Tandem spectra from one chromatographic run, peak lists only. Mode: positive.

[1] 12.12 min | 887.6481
315.161 -- 40
455.315 -- 1000
456.316 -- 385
457.324 -- 39
478.389 -- 40
496.353 -- 38
775.514 -- 40
883.602 -- 49
885.598 -- 225
887.646 -- 118

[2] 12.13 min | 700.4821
256.131 -- 156
265.109 -- 146
292.155 -- 185
320.150 -- 248
416.204 -- 120
528.328 -- 176
588.350 -- 174
640.458 -- 147
698.525 -- 187
700.477 -- 1000

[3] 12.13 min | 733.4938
149.134 -- 125
223.090 -- 120
318.224 -- 139
449.214 -- 239
561.342 -- 128
562.338 -- 138
621.352 -- 143
730.526 -- 246
731.510 -- 259
733.490 -- 1000

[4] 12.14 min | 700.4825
246.149 -- 82
274.143 -- 130
292.155 -- 59
302.138 -- 102
320.150 -- 214
528.331 -- 119
529.333 -- 76
588.348 -- 63
640.455 -- 172
700.477 -- 1000

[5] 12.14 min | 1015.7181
309.164 -- 88
349.373 -- 72
448.213 -- 74
581.477 -- 120
582.409 -- 87
582.479 -- 69
703.470 -- 109
1012.694 -- 204
1013.715 -- 141
1015.708 -- 1000

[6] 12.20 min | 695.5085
228.140 -- 441
246.150 -- 546
256.134 -- 835
274.145 -- 426
292.151 -- 403
320.149 -- 1000
506.346 -- 373
528.327 -- 688
588.345 -- 358
640.453 -- 633

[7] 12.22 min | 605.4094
207.066 -- 106
225.081 -- 136
243.116 -- 120
530.415 -- 79
602.436 -- 121
602.490 -- 93
602.555 -- 67
603.299 -- 62
603.458 -- 1000
605.404 -- 567

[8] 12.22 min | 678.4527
228.131 -- 182
246.147 -- 132
274.143 -- 129
292.156 -- 151
320.150 -- 255
321.153 -- 129
394.224 -- 186
396.192 -- 394
506.348 -- 208
678.448 -- 1000

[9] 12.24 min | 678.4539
228.138 -- 114
256.136 -- 201
320.148 -- 382
376.212 -- 132
396.189 -- 297
397.189 -- 117
507.365 -- 123
675.475 -- 253
676.470 -- 248
678.448 -- 1000

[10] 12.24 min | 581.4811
147.026 -- 423
183.120 -- 416
264.278 -- 460
306.281 -- 416
347.264 -- 423
560.550 -- 540
578.509 -- 635
579.364 -- 635
579.457 -- 1000
579.553 -- 474

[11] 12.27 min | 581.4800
111.121 -- 54
135.077 -- 48
155.106 -- 47
177.173 -- 47
278.249 -- 62
560.538 -- 83
562.484 -- 81
578.520 -- 55
579.456 -- 320
581.473 -- 1000

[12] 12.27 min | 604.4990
97.103 -- 361
243.119 -- 432
326.220 -- 473
405.203 -- 391
570.474 -- 408
584.526 -- 367
601.447 -- 408
601.537 -- 675
602.446 -- 1000
602.556 -- 893

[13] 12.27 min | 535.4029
161.127 -- 73
262.249 -- 122
263.241 -- 73
282.282 -- 58
447.262 -- 83
532.828 -- 108
533.307 -- 65
533.409 -- 423
533.831 -- 60
535.396 -- 1000

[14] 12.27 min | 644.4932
181.047 -- 220
253.068 -- 351
405.186 -- 348
423.199 -- 432
495.336 -- 196
535.324 -- 735
641.470 -- 245
641.568 -- 240
642.467 -- 356
644.489 -- 1000

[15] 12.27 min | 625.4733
153.057 -- 164
181.050 -- 394
181.085 -- 191
207.066 -- 216
209.085 -- 139
235.062 -- 199
253.070 -- 1000
271.082 -- 225
383.204 -- 197
604.494 -- 302

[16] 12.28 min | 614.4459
334.126 -- 19
372.176 -- 40
390.190 -- 120
391.192 -- 58
446.254 -- 38
502.314 -- 348
503.318 -- 131
504.321 -- 41
538.204 -- 18
614.440 -- 1000

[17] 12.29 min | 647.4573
311.081 -- 49
423.195 -- 92
535.322 -- 202
536.327 -- 87
597.499 -- 36
644.488 -- 190
644.569 -- 34
645.488 -- 114
645.582 -- 41
647.453 -- 1000

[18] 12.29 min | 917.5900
552.276 -- 241
565.247 -- 244
579.260 -- 344
580.266 -- 232
606.245 -- 136
607.255 -- 255
639.282 -- 302
885.548 -- 166
886.562 -- 111
917.581 -- 1000

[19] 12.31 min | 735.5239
146.117 -- 156
147.044 -- 67
290.149 -- 357
561.344 -- 77
562.340 -- 78
621.360 -- 59
673.462 -- 67
674.474 -- 89
733.487 -- 534
735.515 -- 1000

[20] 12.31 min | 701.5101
274.140 -- 121
302.143 -- 80
320.148 -- 142
459.319 -- 126
460.323 -- 77
589.381 -- 179
640.446 -- 77
699.426 -- 86
699.510 -- 210
701.503 -- 1000

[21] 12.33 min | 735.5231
146.118 -- 108
279.088 -- 68
290.147 -- 214
291.152 -- 101
297.093 -- 57
561.337 -- 105
673.458 -- 58
674.470 -- 88
733.483 -- 451
735.513 -- 1000

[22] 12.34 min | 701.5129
165.090 -- 121
256.131 -- 96
320.147 -- 109
347.189 -- 106
459.322 -- 233
460.323 -- 146
488.301 -- 120
505.315 -- 129
699.511 -- 541
701.506 -- 1000

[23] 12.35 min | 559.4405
109.102 -- 168
123.118 -- 160
252.232 -- 249
257.226 -- 262
274.252 -- 247
275.238 -- 239
526.459 -- 439
544.470 -- 1000
545.472 -- 241
559.433 -- 397

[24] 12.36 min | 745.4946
349.198 -- 158
350.201 -- 55
403.215 -- 35
489.246 -- 91
490.252 -- 40
661.463 -- 35
713.454 -- 54
742.519 -- 34
743.539 -- 49
745.487 -- 1000

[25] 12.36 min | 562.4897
252.232 -- 249
257.226 -- 191
260.238 -- 189
266.251 -- 217
275.233 -- 174
526.460 -- 627
544.472 -- 1000
545.473 -- 631
548.538 -- 196
560.443 -- 171

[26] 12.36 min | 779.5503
146.117 -- 817
276.123 -- 625
372.103 -- 644
445.133 -- 807
705.544 -- 731
721.493 -- 586
761.532 -- 798
775.512 -- 635
776.561 -- 971
777.573 -- 1000

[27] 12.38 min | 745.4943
141.054 -- 35
163.040 -- 30
349.198 -- 295
350.202 -- 83
419.278 -- 103
489.246 -- 176
490.249 -- 93
713.462 -- 35
742.521 -- 45
745.488 -- 1000

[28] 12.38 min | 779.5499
146.114 -- 81
147.044 -- 66
233.174 -- 69
318.187 -- 90
445.125 -- 69
593.161 -- 66
776.513 -- 82
776.610 -- 132
777.567 -- 115
779.544 -- 1000

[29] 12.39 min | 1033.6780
685.458 -- 128
997.689 -- 466
998.704 -- 157
999.707 -- 115
1029.710 -- 88
1029.768 -- 123
1030.629 -- 114
1030.769 -- 98
1031.740 -- 80
1033.676 -- 1000

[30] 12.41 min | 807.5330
215.153 -- 106
247.100 -- 113
263.097 -- 95
311.109 -- 312
335.175 -- 102
351.104 -- 96
747.496 -- 96
804.541 -- 91
805.512 -- 337
807.524 -- 1000

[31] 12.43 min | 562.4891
243.209 -- 217
260.237 -- 495
266.246 -- 278
338.343 -- 237
380.315 -- 250
526.459 -- 294
544.471 -- 1000
545.476 -- 526
548.540 -- 349
560.431 -- 260

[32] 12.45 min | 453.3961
113.133 -- 58
137.132 -- 57
229.154 -- 60
352.372 -- 61
366.320 -- 76
433.442 -- 57
450.380 -- 86
451.217 -- 71
451.306 -- 63
453.393 -- 1000

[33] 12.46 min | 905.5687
146.116 -- 140
309.129 -- 176
331.115 -- 111
349.129 -- 196
566.204 -- 111
845.543 -- 123
901.607 -- 187
902.596 -- 668
903.597 -- 490
905.564 -- 1000

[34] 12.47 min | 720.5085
141.071 -- 24
146.116 -- 22
221.079 -- 34
267.086 -- 51
609.362 -- 26
716.597 -- 30
717.524 -- 23
718.548 -- 25
718.643 -- 34
720.501 -- 1000

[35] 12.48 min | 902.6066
331.122 -- 91
349.132 -- 375
367.144 -- 113
406.191 -- 120
731.448 -- 86
843.580 -- 88
898.565 -- 102
899.592 -- 176
900.599 -- 206
902.596 -- 1000

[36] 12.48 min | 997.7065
293.182 -- 74
335.218 -- 155
371.096 -- 66
685.467 -- 179
993.595 -- 80
994.605 -- 87
994.657 -- 71
995.659 -- 78
995.687 -- 98
997.696 -- 1000

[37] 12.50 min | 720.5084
221.080 -- 39
247.055 -- 31
249.074 -- 41
265.077 -- 32
267.088 -- 49
549.326 -- 32
601.460 -- 45
607.351 -- 40
661.462 -- 44
720.503 -- 1000

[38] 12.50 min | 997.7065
335.150 -- 50
371.094 -- 40
372.094 -- 45
670.482 -- 49
685.468 -- 111
993.602 -- 56
993.736 -- 74
995.645 -- 45
995.693 -- 78
997.696 -- 1000

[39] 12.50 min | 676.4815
541.804 -- 27
577.533 -- 32
656.495 -- 45
672.526 -- 30
673.504 -- 29
673.633 -- 33
674.526 -- 32
674.567 -- 55
674.615 -- 28
676.475 -- 1000

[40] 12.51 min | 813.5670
305.100 -- 133
362.160 -- 89
538.254 -- 546
539.266 -- 1000
540.263 -- 199
701.467 -- 106
759.509 -- 138
810.691 -- 103
811.575 -- 142
813.566 -- 305

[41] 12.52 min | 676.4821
353.227 -- 21
465.324 -- 15
557.441 -- 35
558.440 -- 14
621.375 -- 15
673.454 -- 28
673.498 -- 24
673.516 -- 13
674.578 -- 13
676.475 -- 1000

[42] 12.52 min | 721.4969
249.075 -- 191
267.087 -- 263
565.275 -- 284
591.303 -- 122
603.253 -- 114
618.372 -- 115
718.489 -- 161
718.604 -- 116
719.475 -- 670
721.492 -- 1000

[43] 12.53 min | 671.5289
164.068 -- 222
165.071 -- 144
535.459 -- 218
536.462 -- 200
658.417 -- 142
668.603 -- 192
668.669 -- 172
669.499 -- 325
669.975 -- 152
671.521 -- 1000

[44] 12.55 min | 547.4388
252.238 -- 128
262.252 -- 425
468.458 -- 99
484.457 -- 127
496.459 -- 109
514.460 -- 306
532.472 -- 1000
533.477 -- 191
545.365 -- 222
547.436 -- 564

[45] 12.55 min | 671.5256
164.068 -- 229
175.115 -- 210
257.142 -- 181
535.456 -- 159
536.444 -- 153
655.485 -- 155
668.461 -- 162
668.512 -- 164
669.488 -- 1000
671.517 -- 493

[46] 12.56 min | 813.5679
305.102 -- 139
323.110 -- 187
362.157 -- 144
538.260 -- 286
539.262 -- 1000
753.536 -- 266
754.524 -- 181
756.536 -- 147
759.510 -- 139
813.559 -- 543

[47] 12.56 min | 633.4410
137.132 -- 123
423.290 -- 124
521.321 -- 118
600.521 -- 92
630.482 -- 109
630.523 -- 116
630.575 -- 146
631.452 -- 315
631.579 -- 143
633.433 -- 1000

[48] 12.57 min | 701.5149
375.184 -- 80
376.171 -- 74
459.327 -- 117
482.273 -- 94
589.381 -- 213
591.394 -- 76
699.503 -- 71
699.551 -- 82
699.647 -- 80
701.506 -- 1000

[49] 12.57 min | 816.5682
259.097 -- 194
305.102 -- 219
323.113 -- 400
538.260 -- 359
539.268 -- 773
540.268 -- 202
759.504 -- 298
813.560 -- 274
814.547 -- 217
816.559 -- 1000

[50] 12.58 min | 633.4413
206.125 -- 81
409.183 -- 205
521.310 -- 333
522.302 -- 81
589.586 -- 83
618.508 -- 80
631.445 -- 117
631.547 -- 90
631.580 -- 128
633.436 -- 1000

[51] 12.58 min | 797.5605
188.073 -- 61
311.200 -- 64
323.113 -- 159
363.172 -- 61
453.249 -- 65
459.326 -- 72
565.374 -- 65
794.533 -- 72
795.556 -- 166
797.551 -- 1000

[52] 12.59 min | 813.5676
287.086 -- 281
293.173 -- 338
305.106 -- 320
362.164 -- 328
538.256 -- 301
539.266 -- 1000
753.546 -- 299
756.546 -- 369
811.570 -- 258
813.562 -- 742

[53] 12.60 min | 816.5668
259.097 -- 237
277.108 -- 206
293.176 -- 217
305.104 -- 404
323.114 -- 467
538.257 -- 376
539.265 -- 589
759.504 -- 313
814.558 -- 274
816.563 -- 1000

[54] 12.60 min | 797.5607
107.086 -- 77
146.117 -- 118
277.113 -- 79
283.120 -- 67
397.172 -- 61
793.560 -- 67
794.569 -- 64
794.694 -- 62
795.540 -- 94
797.553 -- 1000

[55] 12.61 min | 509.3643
174.080 -- 68
268.100 -- 58
285.114 -- 151
397.239 -- 95
399.251 -- 68
469.350 -- 68
507.243 -- 46
507.327 -- 58
509.358 -- 1000

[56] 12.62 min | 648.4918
190.121 -- 97
245.118 -- 100
286.147 -- 92
287.154 -- 102
304.154 -- 101
378.222 -- 185
391.244 -- 118
645.486 -- 120
646.421 -- 186
648.487 -- 1000

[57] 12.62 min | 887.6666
388.154 -- 66
535.273 -- 100
549.260 -- 77
609.265 -- 188
663.418 -- 66
775.532 -- 132
884.540 -- 71
885.576 -- 66
885.694 -- 82
887.659 -- 1000

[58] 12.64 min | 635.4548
347.116 -- 40
353.239 -- 41
409.187 -- 63
521.308 -- 41
523.321 -- 175
524.325 -- 63
633.436 -- 362
633.586 -- 58
633.633 -- 47
635.448 -- 1000

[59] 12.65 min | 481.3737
226.218 -- 46
257.296 -- 47
264.201 -- 30
392.373 -- 57
464.488 -- 36
478.497 -- 80
479.212 -- 58
479.247 -- 55
479.502 -- 141
481.369 -- 1000

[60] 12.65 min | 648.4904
122.092 -- 186
190.120 -- 283
244.133 -- 166
276.161 -- 173
286.146 -- 301
305.160 -- 201
378.225 -- 291
406.220 -- 168
646.424 -- 176
648.481 -- 1000

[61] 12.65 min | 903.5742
349.133 -- 161
503.242 -- 266
538.260 -- 305
539.253 -- 206
565.243 -- 461
566.247 -- 210
607.247 -- 190
625.267 -- 371
626.268 -- 172
903.568 -- 1000

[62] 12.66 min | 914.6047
354.169 -- 111
372.181 -- 145
418.185 -- 213
552.277 -- 111
579.263 -- 161
591.259 -- 174
639.289 -- 146
854.576 -- 150
855.583 -- 165
914.599 -- 1000

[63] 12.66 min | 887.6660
272.203 -- 148
283.263 -- 113
547.440 -- 102
579.286 -- 99
609.273 -- 172
633.502 -- 106
775.533 -- 167
885.574 -- 107
885.654 -- 146
887.657 -- 1000

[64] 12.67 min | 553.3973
263.197 -- 13
284.296 -- 13
312.173 -- 13
313.182 -- 213
314.185 -- 23
315.182 -- 14
550.414 -- 11
550.629 -- 8
551.635 -- 7
553.393 -- 1000

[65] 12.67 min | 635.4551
108.080 -- 248
522.308 -- 134
523.323 -- 108
531.401 -- 87
616.538 -- 88
618.496 -- 85
631.448 -- 93
632.524 -- 89
633.433 -- 599
635.451 -- 1000

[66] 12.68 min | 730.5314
207.102 -- 241
233.082 -- 247
261.079 -- 226
279.088 -- 1000
297.100 -- 411
561.345 -- 468
673.465 -- 406
674.475 -- 317
728.516 -- 240
730.525 -- 508

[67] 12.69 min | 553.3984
263.200 -- 8
312.174 -- 7
313.183 -- 172
314.187 -- 26
315.180 -- 8
550.629 -- 8
553.396 -- 1000

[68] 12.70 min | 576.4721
104.999 -- 222
292.207 -- 164
380.310 -- 113
531.412 -- 1000
532.415 -- 287
533.412 -- 130
540.480 -- 144
558.492 -- 358
559.497 -- 135
573.449 -- 175

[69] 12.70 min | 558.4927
263.192 -- 41
308.294 -- 38
313.180 -- 43
314.183 -- 94
315.179 -- 143
316.180 -- 38
531.407 -- 46
554.394 -- 69
555.396 -- 1000
556.394 -- 725

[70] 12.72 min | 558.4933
263.194 -- 47
266.245 -- 37
313.188 -- 44
314.189 -- 65
315.184 -- 187
540.482 -- 56
554.388 -- 71
555.395 -- 1000
556.393 -- 407
558.495 -- 62

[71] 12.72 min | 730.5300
207.104 -- 301
233.080 -- 403
235.094 -- 349
251.091 -- 306
261.074 -- 311
279.087 -- 909
297.096 -- 451
618.396 -- 346
673.468 -- 594
730.522 -- 1000

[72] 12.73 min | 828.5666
288.161 -- 137
328.152 -- 132
334.167 -- 177
374.158 -- 261
495.297 -- 177
656.417 -- 170
719.466 -- 171
768.538 -- 312
770.553 -- 302
828.563 -- 1000

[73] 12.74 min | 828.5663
302.173 -- 71
328.155 -- 107
334.165 -- 202
335.166 -- 146
374.161 -- 177
716.423 -- 73
768.533 -- 152
769.540 -- 143
770.545 -- 145
828.556 -- 1000

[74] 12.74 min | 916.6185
351.106 -- 139
354.171 -- 101
360.178 -- 158
579.260 -- 110
591.257 -- 107
607.247 -- 116
854.576 -- 128
856.589 -- 173
914.593 -- 884
916.612 -- 1000

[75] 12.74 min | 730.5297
215.071 -- 202
233.081 -- 390
261.074 -- 301
279.087 -- 933
297.096 -- 227
353.164 -- 195
618.391 -- 155
673.468 -- 315
728.505 -- 307
730.522 -- 1000

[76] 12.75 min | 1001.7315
313.125 -- 105
404.198 -- 130
686.467 -- 108
699.440 -- 144
703.464 -- 109
997.697 -- 473
998.620 -- 120
998.695 -- 457
999.707 -- 259
1001.724 -- 1000

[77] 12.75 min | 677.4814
146.117 -- 1000
147.120 -- 153
150.131 -- 120
203.192 -- 89
673.480 -- 93
674.466 -- 167
674.528 -- 129
675.508 -- 499
675.669 -- 92
677.472 -- 517

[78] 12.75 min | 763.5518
147.041 -- 79
318.180 -- 308
319.179 -- 69
538.324 -- 48
604.453 -- 45
760.518 -- 62
760.638 -- 56
761.505 -- 63
761.604 -- 52
763.544 -- 1000

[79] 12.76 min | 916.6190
293.174 -- 88
305.103 -- 151
351.110 -- 109
378.190 -- 105
379.194 -- 128
856.591 -- 131
857.595 -- 110
913.636 -- 113
914.603 -- 327
916.607 -- 1000

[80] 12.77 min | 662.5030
308.186 -- 101
320.146 -- 83
420.307 -- 151
421.312 -- 124
438.242 -- 133
550.381 -- 129
659.443 -- 113
659.472 -- 124
659.523 -- 148
662.497 -- 1000

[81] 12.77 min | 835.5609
231.103 -- 160
277.108 -- 305
295.119 -- 512
541.230 -- 200
557.262 -- 241
773.519 -- 205
831.586 -- 577
832.592 -- 354
833.542 -- 1000
835.552 -- 701

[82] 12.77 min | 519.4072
237.150 -- 81
238.151 -- 58
477.352 -- 79
504.487 -- 65
514.339 -- 90
516.349 -- 56
517.370 -- 210
517.832 -- 78
519.400 -- 1000

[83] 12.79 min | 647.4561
193.050 -- 38
211.060 -- 44
229.074 -- 26
286.145 -- 26
405.194 -- 25
423.199 -- 48
535.325 -- 209
536.324 -- 66
645.590 -- 21
647.450 -- 1000

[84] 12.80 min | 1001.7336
277.218 -- 151
335.217 -- 130
353.233 -- 135
459.236 -- 154
671.483 -- 124
721.502 -- 125
997.690 -- 243
998.698 -- 292
999.702 -- 357
1001.726 -- 1000

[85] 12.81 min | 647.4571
405.190 -- 19
423.200 -- 82
424.202 -- 23
461.258 -- 23
479.260 -- 15
535.326 -- 308
536.328 -- 104
537.334 -- 32
591.378 -- 21
647.450 -- 1000

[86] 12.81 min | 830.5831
249.109 -- 80
295.118 -- 113
334.164 -- 129
337.127 -- 68
658.431 -- 84
768.537 -- 93
770.551 -- 208
771.554 -- 70
828.559 -- 520
830.576 -- 1000

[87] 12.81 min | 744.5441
118.119 -- 73
146.119 -- 99
251.090 -- 133
520.283 -- 127
630.390 -- 108
632.411 -- 278
633.410 -- 93
742.527 -- 362
742.655 -- 65
744.539 -- 1000

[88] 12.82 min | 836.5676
231.099 -- 246
249.113 -- 231
277.110 -- 427
295.117 -- 366
542.236 -- 309
557.259 -- 341
832.592 -- 447
833.541 -- 1000
834.552 -- 804
836.559 -- 945

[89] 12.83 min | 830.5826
277.109 -- 101
288.162 -- 149
295.120 -- 182
334.166 -- 193
718.454 -- 94
719.467 -- 110
770.557 -- 256
771.558 -- 103
828.561 -- 313
830.575 -- 1000

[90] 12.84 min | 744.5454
205.085 -- 303
251.092 -- 979
269.100 -- 209
518.270 -- 152
575.357 -- 257
630.398 -- 153
632.413 -- 203
687.485 -- 250
742.522 -- 914
744.539 -- 1000

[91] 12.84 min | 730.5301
279.086 -- 156
294.136 -- 150
391.282 -- 359
392.285 -- 132
477.318 -- 304
478.324 -- 128
558.380 -- 122
673.476 -- 119
728.510 -- 135
730.522 -- 1000

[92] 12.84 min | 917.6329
360.180 -- 138
378.189 -- 110
591.256 -- 139
854.580 -- 112
856.577 -- 120
857.599 -- 159
858.605 -- 127
914.593 -- 207
915.617 -- 248
917.635 -- 1000

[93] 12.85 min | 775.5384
146.117 -- 282
155.151 -- 78
188.111 -- 77
377.230 -- 90
517.276 -- 113
551.289 -- 233
663.413 -- 152
772.582 -- 108
773.519 -- 663
775.530 -- 1000

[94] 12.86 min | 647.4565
195.060 -- 48
213.077 -- 107
365.193 -- 35
423.198 -- 67
535.324 -- 158
536.324 -- 73
537.338 -- 100
589.443 -- 39
645.487 -- 32
647.448 -- 1000

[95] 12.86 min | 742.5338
205.087 -- 311
223.095 -- 201
233.081 -- 144
251.092 -- 1000
269.101 -- 241
308.151 -- 158
575.358 -- 242
630.400 -- 139
635.374 -- 227
687.475 -- 305

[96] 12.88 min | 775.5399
146.118 -- 139
175.134 -- 77
589.317 -- 81
662.385 -- 104
663.410 -- 148
664.430 -- 74
665.440 -- 70
772.595 -- 83
773.581 -- 147
775.530 -- 1000

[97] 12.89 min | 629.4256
186.125 -- 75
213.074 -- 148
214.081 -- 86
231.087 -- 113
319.226 -- 122
343.213 -- 83
627.387 -- 89
627.480 -- 97
627.666 -- 81
629.422 -- 1000

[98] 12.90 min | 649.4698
195.063 -- 111
213.077 -- 296
423.203 -- 129
477.316 -- 193
535.323 -- 276
537.334 -- 96
589.441 -- 190
590.444 -- 97
647.450 -- 953
649.464 -- 1000

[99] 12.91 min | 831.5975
277.111 -- 145
278.108 -- 75
288.160 -- 90
295.118 -- 183
334.165 -- 162
719.472 -- 151
770.553 -- 127
828.564 -- 165
829.577 -- 125
831.591 -- 1000

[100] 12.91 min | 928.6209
344.182 -- 117
354.179 -- 95
372.182 -- 79
390.192 -- 189
808.574 -- 89
868.583 -- 85
925.543 -- 90
926.561 -- 81
926.666 -- 161
928.612 -- 1000

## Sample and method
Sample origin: Cyanobacteria
Mass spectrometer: maXis
Study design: A crude extract library of field-collected marine cyanobacteria from Panama and the Red Sea, profiled by LC-MS/MS for natural product discovery. Each run is a different field collection, with no designed comparison between groups.
Preparation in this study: Crude extracts of field-collected cyanobacteria analysed by LC-MS/MS on a Bruker maXis instrument.
Material: field-collected marine cyanobacteria crude extract
Method: maXis LC-MS/MS
Title: Marine Cyanobacteria of Panamanian and Red Sea Origin
